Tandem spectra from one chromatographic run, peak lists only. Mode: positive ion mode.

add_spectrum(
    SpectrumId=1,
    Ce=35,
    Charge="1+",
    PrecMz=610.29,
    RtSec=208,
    ions=[(174.14, 31), (195.07, 155), (236.17, 74), (348.33, 32), (365.25, 144), (366.37, 43), (368.29, 117), (369.28, 31), (380.26, 28), (395.42, 32), (396.42, 73), (397.27, 978), (398.29, 226), (399.42, 60), (434.20, 28), (436.28, 151), (437.35, 34), (448.31, 1000), (449.30, 247), (450.29, 51), (577.32, 267), (578.26, 75)]
)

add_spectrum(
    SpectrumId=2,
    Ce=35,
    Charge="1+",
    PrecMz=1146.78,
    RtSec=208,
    ions=[(665.37, 34), (1043.39, 71), (1083.61, 35), (1100.84, 25), (1101.46, 1000), (1102.52, 159)]
)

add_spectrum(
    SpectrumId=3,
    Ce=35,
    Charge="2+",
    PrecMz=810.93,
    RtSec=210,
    ions=[(666.08, 168), (666.98, 54), (680.09, 513), (680.93, 94), (722.70, 182), (723.60, 29), (727.72, 98), (728.80, 30), (736.67, 1000), (737.59, 171), (788.16, 204), (789.19, 57), (793.25, 129), (794.08, 33), (994.46, 41), (1065.52, 68), (1066.50, 36), (1164.58, 210), (1165.59, 112), (1166.62, 42), (1221.69, 95), (1222.62, 65)]
)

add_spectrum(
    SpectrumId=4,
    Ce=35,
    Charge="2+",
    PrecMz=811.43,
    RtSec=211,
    ions=[(308.34, 64), (666.04, 148), (666.91, 54), (680.14, 736), (681.15, 135), (722.61, 199), (723.66, 72), (727.72, 65), (736.36, 684), (737.12, 1000), (738.08, 67), (787.92, 98), (788.71, 83), (792.86, 47), (793.54, 114), (994.44, 51), (1065.57, 149), (1164.61, 333), (1165.60, 99), (1166.57, 60), (1221.65, 134), (1222.54, 49)]
)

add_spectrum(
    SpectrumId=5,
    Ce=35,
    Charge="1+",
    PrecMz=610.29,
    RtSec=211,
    ions=[(174.16, 32), (192.15, 24), (195.15, 136), (224.19, 33), (236.23, 73), (336.34, 28), (365.24, 127), (366.27, 68), (368.18, 134), (395.43, 30), (397.21, 1000), (398.30, 191), (399.40, 33), (436.26, 145), (448.30, 998), (449.27, 221), (450.35, 81), (577.31, 226), (578.41, 83), (591.53, 25), (592.51, 28), (593.49, 24)]
)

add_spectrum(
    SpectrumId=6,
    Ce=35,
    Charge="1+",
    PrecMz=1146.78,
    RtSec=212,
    ions=[(665.44, 31), (1043.49, 32), (1101.44, 1000), (1102.53, 111)]
)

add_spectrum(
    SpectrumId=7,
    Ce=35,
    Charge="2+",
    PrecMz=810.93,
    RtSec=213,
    ions=[(665.79, 100), (666.43, 79), (680.07, 561), (681.09, 125), (722.41, 85), (723.07, 102), (727.63, 45), (736.58, 1000), (737.58, 184), (788.14, 140), (789.09, 59), (792.79, 46), (793.45, 55), (794.23, 44), (994.55, 41), (1065.57, 98), (1066.54, 63), (1164.57, 193), (1165.63, 121), (1166.67, 51), (1221.70, 80), (1222.64, 62)]
)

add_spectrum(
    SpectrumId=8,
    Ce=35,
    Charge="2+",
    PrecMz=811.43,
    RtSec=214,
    ions=[(666.04, 151), (667.23, 38), (671.52, 37), (680.21, 722), (681.26, 106), (722.72, 192), (723.55, 42), (728.18, 71), (736.67, 1000), (737.52, 206), (738.20, 49), (787.94, 95), (788.59, 138), (793.25, 104), (794.08, 48), (994.47, 51), (1065.57, 102), (1066.61, 53), (1164.55, 187), (1165.59, 124), (1221.63, 89), (1222.61, 51)]
)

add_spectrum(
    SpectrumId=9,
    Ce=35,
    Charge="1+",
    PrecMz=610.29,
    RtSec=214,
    ions=[(174.06, 32), (192.20, 27), (195.15, 124), (224.21, 36), (236.15, 66), (365.26, 102), (366.27, 38), (368.27, 105), (395.26, 24), (396.42, 53), (397.27, 836), (398.28, 257), (399.31, 36), (434.22, 27), (436.24, 163), (448.28, 1000), (449.30, 211), (450.29, 30), (577.34, 219), (578.30, 84), (579.36, 29), (592.33, 43)]
)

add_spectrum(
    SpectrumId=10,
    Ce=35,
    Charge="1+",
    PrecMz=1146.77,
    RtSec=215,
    ions=[(665.46, 21), (1043.40, 53), (1101.51, 1000), (1102.64, 104)]
)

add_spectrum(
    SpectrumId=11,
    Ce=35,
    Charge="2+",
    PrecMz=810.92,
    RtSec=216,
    ions=[(665.85, 98), (666.60, 96), (671.47, 38), (680.07, 605), (681.07, 148), (722.68, 176), (723.53, 40), (727.79, 66), (736.60, 1000), (737.56, 212), (788.16, 158), (789.13, 27), (793.20, 63), (794.14, 38), (994.48, 34), (995.45, 33), (1065.58, 80), (1066.49, 46), (1164.57, 186), (1165.68, 113), (1221.67, 86), (1222.60, 50)]
)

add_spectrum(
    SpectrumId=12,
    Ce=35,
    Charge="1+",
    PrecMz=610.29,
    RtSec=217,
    ions=[(174.09, 33), (195.16, 198), (224.20, 27), (236.23, 91), (348.21, 27), (365.27, 143), (366.40, 48), (368.29, 75), (395.40, 27), (397.19, 1000), (398.24, 271), (399.24, 36), (413.31, 28), (436.27, 140), (437.29, 29), (448.29, 959), (449.40, 194), (450.30, 40), (577.29, 231), (578.32, 72), (591.26, 30), (592.26, 28)]
)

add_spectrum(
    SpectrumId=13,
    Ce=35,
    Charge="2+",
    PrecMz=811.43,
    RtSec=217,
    ions=[(665.90, 87), (666.61, 124), (679.84, 332), (680.56, 337), (681.44, 28), (722.61, 171), (723.49, 36), (727.89, 49), (736.65, 1000), (737.58, 202), (788.16, 169), (789.19, 58), (792.78, 48), (793.77, 59), (994.57, 34), (1065.53, 63), (1066.54, 40), (1164.57, 139), (1165.60, 116), (1166.62, 42), (1221.64, 80), (1222.67, 57)]
)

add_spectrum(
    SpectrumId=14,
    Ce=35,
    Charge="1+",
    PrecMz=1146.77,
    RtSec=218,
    ions=[(665.41, 58), (1043.74, 23), (1101.49, 1000), (1102.50, 108)]
)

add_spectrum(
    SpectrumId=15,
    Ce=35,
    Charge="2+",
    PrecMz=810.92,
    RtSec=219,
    ions=[(308.24, 26), (666.12, 193), (667.06, 43), (680.09, 553), (681.07, 157), (722.62, 135), (727.74, 58), (728.63, 25), (736.67, 1000), (737.63, 191), (788.12, 142), (789.14, 38), (793.27, 65), (794.20, 37), (994.60, 39), (1065.55, 88), (1066.62, 28), (1164.55, 189), (1165.61, 100), (1166.67, 38), (1221.60, 73), (1222.60, 54)]
)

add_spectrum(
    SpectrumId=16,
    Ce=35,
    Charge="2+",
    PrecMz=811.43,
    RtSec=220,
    ions=[(308.21, 34), (666.17, 174), (667.18, 47), (680.08, 543), (681.02, 115), (722.63, 158), (727.61, 59), (728.32, 57), (736.64, 1000), (737.59, 245), (788.25, 203), (789.15, 45), (793.25, 81), (794.24, 50), (995.64, 38), (1065.53, 109), (1066.61, 47), (1164.62, 215), (1165.66, 128), (1166.72, 45), (1221.69, 89), (1222.67, 49)]
)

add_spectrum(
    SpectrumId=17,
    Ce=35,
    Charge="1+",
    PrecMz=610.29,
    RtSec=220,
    ions=[(195.09, 140), (196.12, 33), (236.25, 78), (336.17, 33), (365.35, 128), (366.30, 42), (368.38, 106), (380.38, 26), (395.44, 40), (397.28, 1000), (398.32, 244), (399.26, 39), (434.26, 27), (436.19, 126), (437.29, 35), (448.24, 973), (449.24, 255), (450.31, 30), (577.31, 270), (578.33, 104), (579.43, 42), (592.46, 44)]
)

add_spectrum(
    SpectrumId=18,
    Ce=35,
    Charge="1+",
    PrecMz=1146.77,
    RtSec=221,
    ions=[(892.22, 28), (1043.31, 39), (1101.44, 1000), (1102.72, 169)]
)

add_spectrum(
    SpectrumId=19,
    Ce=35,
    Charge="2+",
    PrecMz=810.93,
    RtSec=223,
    ions=[(308.28, 28), (666.10, 133), (680.07, 601), (681.09, 145), (722.57, 167), (727.55, 28), (728.33, 28), (736.69, 1000), (737.48, 143), (738.13, 42), (780.63, 32), (788.14, 178), (793.56, 66), (994.52, 44), (995.50, 28), (1065.51, 101), (1066.71, 38), (1164.55, 174), (1165.62, 121), (1166.63, 36), (1221.56, 62), (1222.55, 42)]
)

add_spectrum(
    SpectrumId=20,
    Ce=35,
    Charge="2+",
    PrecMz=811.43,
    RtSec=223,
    ions=[(308.21, 35), (665.89, 106), (666.63, 90), (680.11, 630), (681.04, 85), (722.53, 122), (723.18, 94), (728.48, 35), (736.64, 1000), (737.58, 233), (788.04, 167), (788.97, 71), (793.57, 88), (994.49, 49), (995.53, 34), (1065.58, 84), (1066.58, 70), (1164.59, 190), (1165.58, 124), (1166.65, 52), (1221.63, 82), (1222.61, 66)]
)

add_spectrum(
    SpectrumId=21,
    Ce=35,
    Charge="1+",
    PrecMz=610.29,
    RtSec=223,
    ions=[(174.18, 24), (195.14, 149), (224.25, 31), (236.23, 80), (336.35, 26), (348.29, 33), (365.25, 128), (366.42, 46), (368.16, 112), (395.45, 32), (396.36, 61), (397.28, 1000), (398.29, 230), (399.38, 33), (413.46, 29), (436.25, 155), (448.25, 910), (449.41, 253), (450.35, 29), (577.35, 278), (578.38, 68), (593.52, 25)]
)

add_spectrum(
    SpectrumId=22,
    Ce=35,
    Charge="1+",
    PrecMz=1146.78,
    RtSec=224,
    ions=[(665.39, 32), (1043.52, 57), (1101.49, 1000), (1102.49, 82)]
)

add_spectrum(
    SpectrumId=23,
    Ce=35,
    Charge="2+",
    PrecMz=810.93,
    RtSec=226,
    ions=[(666.11, 275), (680.17, 670), (680.99, 87), (688.71, 29), (722.64, 224), (727.39, 50), (728.14, 78), (736.61, 1000), (737.45, 244), (788.05, 156), (788.91, 65), (793.00, 61), (793.75, 52), (994.50, 59), (1065.54, 120), (1066.57, 71), (1164.60, 181), (1165.56, 99), (1166.67, 34), (1221.58, 89), (1222.62, 55), (1223.75, 32)]
)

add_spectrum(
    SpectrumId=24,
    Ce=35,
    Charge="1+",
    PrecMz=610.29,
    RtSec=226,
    ions=[(174.17, 28), (195.07, 167), (236.22, 68), (365.25, 144), (366.24, 47), (367.40, 24), (368.29, 93), (395.27, 31), (397.26, 1000), (398.30, 278), (399.38, 33), (413.39, 26), (434.28, 24), (436.36, 110), (437.40, 24), (448.25, 990), (449.21, 255), (450.14, 29), (577.26, 232), (578.32, 85), (591.39, 40), (592.25, 35)]
)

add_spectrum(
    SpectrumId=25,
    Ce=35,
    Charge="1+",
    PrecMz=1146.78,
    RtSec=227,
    ions=[(665.21, 28), (1043.43, 40), (1083.64, 34), (1101.48, 1000), (1102.39, 106)]
)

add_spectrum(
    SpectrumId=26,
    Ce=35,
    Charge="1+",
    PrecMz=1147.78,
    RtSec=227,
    ions=[(1101.51, 1000), (1102.61, 543)]
)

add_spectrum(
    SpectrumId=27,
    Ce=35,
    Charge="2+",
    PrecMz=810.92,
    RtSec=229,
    ions=[(308.16, 27), (666.13, 220), (667.12, 32), (680.11, 606), (680.98, 103), (722.39, 115), (723.13, 121), (727.61, 50), (728.45, 47), (736.63, 1000), (737.76, 196), (788.20, 147), (789.11, 29), (793.18, 62), (994.59, 45), (1065.54, 91), (1066.55, 52), (1164.56, 200), (1165.49, 115), (1166.66, 31), (1221.69, 81), (1222.68, 55)]
)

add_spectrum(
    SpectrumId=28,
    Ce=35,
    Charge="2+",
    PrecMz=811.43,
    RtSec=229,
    ions=[(308.23, 31), (666.21, 139), (679.82, 275), (680.55, 397), (681.57, 54), (722.71, 131), (723.45, 48), (727.68, 44), (736.66, 1000), (737.59, 173), (787.81, 93), (788.58, 128), (793.73, 75), (994.47, 36), (1065.55, 79), (1066.60, 39), (1164.59, 197), (1165.65, 101), (1166.63, 44), (1221.63, 79), (1222.67, 75), (1223.61, 31)]
)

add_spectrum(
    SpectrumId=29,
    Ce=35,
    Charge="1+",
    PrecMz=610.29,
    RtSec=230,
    ions=[(174.14, 26), (195.16, 136), (196.20, 25), (224.24, 31), (236.23, 75), (365.21, 102), (366.28, 34), (368.30, 96), (395.35, 24), (397.28, 1000), (398.27, 194), (399.25, 29), (436.22, 108), (437.20, 30), (448.25, 836), (449.24, 226), (450.36, 31), (577.29, 242), (578.33, 82), (591.31, 27), (592.25, 40), (593.38, 25)]
)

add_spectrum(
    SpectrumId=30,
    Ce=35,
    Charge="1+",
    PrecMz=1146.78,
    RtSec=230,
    ions=[(665.39, 67), (1043.40, 116), (1083.62, 59), (1101.49, 1000), (1102.66, 117)]
)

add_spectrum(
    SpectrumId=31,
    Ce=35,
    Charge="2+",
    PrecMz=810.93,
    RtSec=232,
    ions=[(666.03, 214), (666.93, 50), (679.78, 256), (680.54, 335), (681.43, 45), (722.37, 84), (723.03, 83), (727.82, 68), (736.65, 1000), (737.57, 259), (788.20, 135), (789.07, 39), (793.20, 95), (794.16, 53), (994.47, 48), (1065.58, 121), (1066.68, 45), (1164.64, 233), (1165.70, 139), (1166.61, 45), (1221.72, 90), (1222.61, 53)]
)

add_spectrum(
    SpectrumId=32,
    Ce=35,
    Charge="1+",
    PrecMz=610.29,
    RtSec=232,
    ions=[(174.18, 25), (195.06, 156), (224.25, 25), (236.23, 67), (336.31, 21), (365.29, 97), (366.35, 45), (368.21, 87), (395.44, 21), (397.28, 1000), (398.25, 224), (399.39, 21), (413.39, 24), (436.26, 99), (437.38, 22), (448.27, 787), (449.32, 210), (450.36, 38), (577.34, 238), (578.35, 73), (592.43, 29), (593.36, 22)]
)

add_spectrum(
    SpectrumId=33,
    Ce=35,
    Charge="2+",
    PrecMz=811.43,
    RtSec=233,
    ions=[(666.12, 255), (667.20, 54), (679.88, 512), (680.59, 569), (722.56, 256), (727.67, 44), (728.70, 39), (736.41, 1000), (737.06, 926), (738.07, 80), (787.83, 161), (788.68, 130), (793.24, 155), (794.18, 96), (994.45, 66), (995.43, 44), (1065.50, 154), (1164.64, 354), (1165.61, 141), (1166.54, 57), (1221.60, 98), (1222.70, 49)]
)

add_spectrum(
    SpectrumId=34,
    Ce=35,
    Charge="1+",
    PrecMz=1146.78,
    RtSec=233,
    ions=[(665.29, 54), (1043.56, 74), (1083.82, 45), (1101.45, 1000), (1102.52, 92)]
)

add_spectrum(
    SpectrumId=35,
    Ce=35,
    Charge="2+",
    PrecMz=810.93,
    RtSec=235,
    ions=[(666.13, 286), (666.92, 65), (679.84, 609), (680.56, 552), (681.46, 82), (722.44, 130), (723.12, 199), (727.79, 78), (736.38, 979), (737.09, 1000), (738.07, 96), (788.14, 256), (789.00, 80), (793.24, 201), (994.61, 65), (1065.49, 136), (1066.61, 65), (1164.58, 307), (1165.58, 171), (1166.53, 74), (1221.62, 136), (1222.65, 130)]
)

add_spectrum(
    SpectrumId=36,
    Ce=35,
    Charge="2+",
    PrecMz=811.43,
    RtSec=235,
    ions=[(308.23, 36), (666.14, 154), (667.08, 57), (679.81, 421), (680.57, 405), (681.74, 35), (722.68, 155), (723.51, 54), (727.75, 33), (736.65, 1000), (737.48, 237), (788.11, 203), (789.10, 74), (793.32, 136), (1065.59, 66), (1066.67, 38), (1164.58, 183), (1165.56, 125), (1166.58, 35), (1221.61, 82), (1222.55, 57), (1223.61, 41)]
)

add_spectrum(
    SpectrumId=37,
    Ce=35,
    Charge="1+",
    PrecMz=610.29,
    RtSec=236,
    ions=[(195.10, 132), (224.29, 24), (236.19, 91), (336.19, 30), (365.31, 121), (366.25, 73), (368.19, 128), (395.37, 39), (396.27, 33), (397.27, 931), (398.27, 211), (434.34, 29), (436.19, 115), (437.17, 24), (448.24, 1000), (449.28, 262), (450.35, 55), (577.36, 216), (578.31, 88), (591.35, 28), (592.26, 38), (593.50, 31)]
)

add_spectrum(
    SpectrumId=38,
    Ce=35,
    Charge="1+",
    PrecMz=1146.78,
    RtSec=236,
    ions=[(1043.37, 56), (1101.51, 1000), (1102.55, 116)]
)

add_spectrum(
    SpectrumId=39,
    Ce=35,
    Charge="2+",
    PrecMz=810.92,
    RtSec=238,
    ions=[(666.04, 184), (680.10, 574), (680.90, 90), (681.52, 46), (722.43, 81), (723.20, 86), (727.77, 67), (736.65, 1000), (737.60, 175), (780.28, 29), (788.10, 139), (789.10, 53), (793.35, 99), (794.22, 29), (994.58, 38), (1065.56, 90), (1066.60, 57), (1164.57, 175), (1165.60, 101), (1166.64, 35), (1221.67, 81), (1222.64, 54)]
)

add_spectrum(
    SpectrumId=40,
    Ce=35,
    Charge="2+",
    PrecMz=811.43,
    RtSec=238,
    ions=[(666.08, 141), (667.15, 33), (680.13, 539), (681.01, 102), (722.36, 88), (723.02, 72), (727.47, 40), (728.30, 44), (736.60, 1000), (737.60, 202), (788.18, 147), (789.14, 32), (793.27, 91), (994.54, 42), (995.51, 32), (1065.53, 71), (1066.58, 53), (1164.56, 180), (1165.63, 113), (1166.66, 44), (1221.58, 69), (1222.77, 56)]
)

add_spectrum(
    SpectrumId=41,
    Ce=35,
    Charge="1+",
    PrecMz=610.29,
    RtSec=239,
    ions=[(195.17, 159), (224.31, 20), (236.20, 68), (365.22, 125), (366.33, 58), (368.29, 105), (369.22, 24), (395.36, 25), (397.27, 1000), (398.27, 188), (399.31, 29), (436.28, 114), (437.29, 33), (448.27, 889), (449.34, 235), (450.37, 52), (577.39, 250), (578.38, 85), (591.31, 21)]
)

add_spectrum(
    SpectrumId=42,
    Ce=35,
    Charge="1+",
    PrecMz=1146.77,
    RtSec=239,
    ions=[(665.48, 67), (892.26, 21), (1043.50, 47), (1101.46, 1000), (1102.46, 89)]
)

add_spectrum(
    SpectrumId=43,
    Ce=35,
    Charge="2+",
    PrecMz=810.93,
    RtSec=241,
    ions=[(308.25, 43), (666.09, 251), (667.01, 64), (671.12, 37), (680.14, 1000), (681.07, 154), (722.71, 237), (727.65, 92), (736.36, 902), (737.18, 904), (787.92, 132), (788.63, 184), (793.17, 64), (794.29, 52), (994.56, 56), (1065.52, 124), (1066.53, 76), (1164.62, 303), (1165.63, 170), (1166.62, 64), (1221.57, 119), (1222.56, 85)]
)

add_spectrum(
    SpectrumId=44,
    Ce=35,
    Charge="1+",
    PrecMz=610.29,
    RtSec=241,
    ions=[(195.10, 165), (224.23, 35), (236.15, 78), (365.30, 99), (366.31, 53), (368.28, 113), (369.34, 24), (395.41, 39), (397.30, 1000), (398.37, 242), (399.30, 37), (434.37, 35), (436.23, 118), (437.16, 30), (448.26, 964), (449.30, 238), (450.27, 37), (577.38, 196), (578.33, 70), (579.36, 27), (592.43, 30)]
)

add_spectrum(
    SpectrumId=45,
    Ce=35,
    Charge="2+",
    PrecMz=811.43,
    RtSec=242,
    ions=[(308.34, 50), (666.14, 306), (679.89, 516), (680.63, 567), (722.50, 135), (723.11, 155), (727.74, 92), (736.38, 876), (737.12, 1000), (738.10, 125), (787.85, 161), (788.58, 150), (793.38, 98), (994.49, 61), (1065.57, 152), (1066.60, 73), (1164.62, 319), (1165.56, 187), (1166.61, 76), (1221.67, 122), (1222.63, 70), (1223.72, 51)]
)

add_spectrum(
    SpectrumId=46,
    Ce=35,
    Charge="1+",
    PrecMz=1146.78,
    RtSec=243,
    ions=[(665.35, 28), (1101.42, 1000), (1102.47, 176)]
)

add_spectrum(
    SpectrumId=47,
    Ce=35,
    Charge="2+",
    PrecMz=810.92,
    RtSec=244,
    ions=[(308.24, 41), (666.09, 152), (667.03, 78), (680.12, 605), (681.21, 109), (714.25, 25), (722.72, 168), (727.75, 46), (728.78, 29), (736.66, 1000), (737.60, 218), (788.17, 167), (793.10, 64), (994.45, 64), (995.38, 28), (1065.50, 73), (1066.59, 58), (1164.58, 260), (1165.59, 100), (1166.65, 36), (1221.57, 62), (1222.59, 72)]
)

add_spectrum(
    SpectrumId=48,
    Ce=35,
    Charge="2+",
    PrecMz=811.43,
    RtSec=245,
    ions=[(456.39, 46), (666.15, 275), (667.08, 55), (680.06, 1000), (681.01, 189), (722.62, 292), (723.43, 71), (727.95, 92), (736.44, 689), (737.07, 877), (738.00, 57), (788.17, 242), (793.09, 170), (794.17, 46), (994.53, 72), (1065.56, 150), (1066.55, 85), (1164.60, 307), (1165.55, 196), (1166.58, 56), (1221.57, 92), (1222.58, 67)]
)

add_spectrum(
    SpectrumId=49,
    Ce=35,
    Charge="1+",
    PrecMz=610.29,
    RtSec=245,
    ions=[(174.22, 30), (195.08, 139), (224.22, 32), (236.21, 86), (365.29, 133), (366.40, 38), (368.16, 112), (369.35, 43), (395.30, 30), (396.56, 65), (397.31, 1000), (398.27, 207), (399.38, 32), (404.31, 27), (436.26, 125), (437.35, 40), (448.28, 962), (449.30, 268), (450.39, 34), (577.43, 287), (578.34, 87), (592.36, 30)]
)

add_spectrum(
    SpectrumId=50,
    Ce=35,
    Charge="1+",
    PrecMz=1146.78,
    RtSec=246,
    ions=[(665.38, 23), (1070.76, 26), (1101.45, 1000), (1102.47, 214)]
)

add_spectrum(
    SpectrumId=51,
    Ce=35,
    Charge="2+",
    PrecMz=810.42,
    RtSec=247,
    ions=[(665.83, 94), (666.56, 85), (680.10, 637), (681.06, 94), (722.62, 128), (723.50, 33), (727.39, 33), (728.22, 52), (736.64, 1000), (737.59, 187), (788.15, 159), (788.98, 30), (793.20, 68), (794.30, 60), (994.55, 49), (1065.52, 100), (1066.55, 35), (1164.66, 200), (1165.60, 107), (1166.54, 38), (1221.64, 81), (1222.67, 65)]
)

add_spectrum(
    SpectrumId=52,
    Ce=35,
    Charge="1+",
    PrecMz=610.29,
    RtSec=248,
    ions=[(174.11, 31), (195.16, 156), (224.16, 24), (236.31, 62), (348.29, 32), (365.24, 120), (366.33, 42), (368.36, 94), (380.40, 27), (396.36, 60), (397.30, 978), (398.28, 221), (399.35, 45), (434.36, 28), (436.36, 126), (437.32, 29), (448.29, 1000), (449.29, 264), (577.33, 227), (578.47, 75), (592.31, 29), (593.27, 29)]
)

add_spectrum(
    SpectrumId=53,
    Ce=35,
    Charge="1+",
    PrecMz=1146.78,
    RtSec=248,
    ions=[(665.26, 34), (860.57, 22), (1043.63, 22), (1101.49, 1000), (1102.62, 102)]
)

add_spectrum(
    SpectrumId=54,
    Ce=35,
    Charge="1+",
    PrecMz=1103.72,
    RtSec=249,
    ions=[(391.25, 46), (485.42, 113), (486.33, 105), (504.34, 89), (514.29, 54), (536.37, 42), (598.20, 44), (607.32, 122), (632.39, 58), (647.40, 240), (648.43, 50), (665.37, 1000), (666.37, 469), (667.40, 95), (834.50, 110), (892.18, 170), (893.38, 82), (1043.38, 280), (1044.58, 183), (1083.74, 197), (1084.78, 74), (1085.80, 44)]
)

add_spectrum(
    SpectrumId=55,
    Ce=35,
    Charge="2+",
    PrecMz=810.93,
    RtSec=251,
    ions=[(666.10, 313), (667.10, 104), (679.90, 620), (680.57, 576), (722.71, 212), (723.59, 54), (727.72, 95), (736.39, 855), (737.09, 1000), (738.04, 106), (787.90, 143), (788.65, 177), (793.34, 92), (793.97, 58), (994.47, 65), (1065.43, 164), (1066.51, 69), (1164.61, 360), (1165.56, 206), (1166.64, 63), (1221.65, 181), (1222.64, 83)]
)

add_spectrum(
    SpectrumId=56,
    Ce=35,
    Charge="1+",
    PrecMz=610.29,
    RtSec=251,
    ions=[(174.21, 32), (195.12, 136), (224.23, 27), (236.29, 90), (365.23, 119), (366.25, 49), (368.31, 113), (369.26, 24), (380.28, 27), (395.34, 24), (397.25, 1000), (398.27, 251), (399.40, 35), (434.26, 29), (436.13, 143), (448.23, 951), (449.31, 216), (577.41, 246), (578.41, 78), (591.33, 33), (592.29, 32), (593.28, 27)]
)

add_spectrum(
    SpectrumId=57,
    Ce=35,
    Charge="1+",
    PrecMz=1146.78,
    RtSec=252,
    ions=[(665.44, 95), (1043.30, 68), (1101.44, 1000), (1102.54, 143)]
)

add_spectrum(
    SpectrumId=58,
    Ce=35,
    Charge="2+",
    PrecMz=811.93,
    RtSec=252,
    ions=[(308.29, 52), (666.17, 247), (667.18, 73), (680.10, 791), (681.13, 174), (722.60, 269), (727.76, 74), (736.39, 952), (737.09, 1000), (738.10, 50), (787.93, 154), (788.71, 173), (792.90, 51), (793.78, 74), (994.52, 62), (1065.56, 111), (1066.61, 75), (1164.62, 334), (1165.60, 165), (1166.71, 87), (1221.59, 93), (1222.60, 90)]
)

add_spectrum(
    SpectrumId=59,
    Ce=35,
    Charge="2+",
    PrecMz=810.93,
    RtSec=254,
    ions=[(308.39, 34), (538.50, 35), (666.10, 257), (680.12, 898), (681.14, 137), (722.61, 186), (728.16, 74), (736.48, 1000), (737.14, 840), (738.09, 51), (788.28, 238), (789.45, 56), (793.15, 82), (794.07, 50), (994.59, 61), (1065.57, 184), (1066.64, 72), (1164.53, 267), (1165.51, 110), (1166.63, 43), (1221.72, 120), (1222.66, 92)]
)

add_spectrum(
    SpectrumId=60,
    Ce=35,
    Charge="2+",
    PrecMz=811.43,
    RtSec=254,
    ions=[(665.86, 102), (666.59, 123), (680.05, 583), (681.09, 141), (722.60, 123), (723.67, 33), (727.69, 66), (736.65, 1000), (737.58, 212), (788.03, 150), (789.18, 47), (793.24, 90), (794.14, 71), (994.48, 41), (1065.57, 67), (1066.64, 43), (1164.56, 184), (1165.60, 113), (1166.69, 69), (1221.59, 68), (1222.54, 62), (1359.58, 28)]
)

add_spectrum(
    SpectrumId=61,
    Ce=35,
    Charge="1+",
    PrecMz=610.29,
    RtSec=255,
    ions=[(174.22, 24), (195.02, 154), (224.17, 29), (236.23, 89), (365.27, 114), (366.36, 53), (368.18, 141), (369.28, 27), (395.50, 23), (396.57, 100), (397.28, 876), (398.30, 237), (404.32, 35), (434.21, 27), (436.22, 148), (448.23, 1000), (449.29, 226), (450.35, 55), (577.37, 260), (578.33, 61), (592.22, 40), (593.35, 24)]
)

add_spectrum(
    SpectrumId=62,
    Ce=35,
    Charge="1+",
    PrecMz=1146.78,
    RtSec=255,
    ions=[(665.33, 28), (1043.49, 33), (1101.45, 1000), (1102.50, 139)]
)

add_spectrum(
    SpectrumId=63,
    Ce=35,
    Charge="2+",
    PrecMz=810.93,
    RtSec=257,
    ions=[(666.11, 246), (667.13, 75), (680.08, 860), (681.12, 132), (722.62, 258), (723.62, 53), (727.64, 66), (728.57, 37), (736.39, 822), (737.13, 1000), (787.85, 97), (788.46, 124), (793.21, 124), (794.01, 45), (994.46, 72), (1065.48, 103), (1066.60, 66), (1164.55, 295), (1165.57, 157), (1166.57, 47), (1221.64, 142), (1222.66, 100)]
)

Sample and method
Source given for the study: Solanum melongena
Mass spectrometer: LTQ-FT (Thermo Fisher Scientific)
This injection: tissue: flesh of fruit; cultivar: Senryounigou; organism: Solanum melongena
Dataset: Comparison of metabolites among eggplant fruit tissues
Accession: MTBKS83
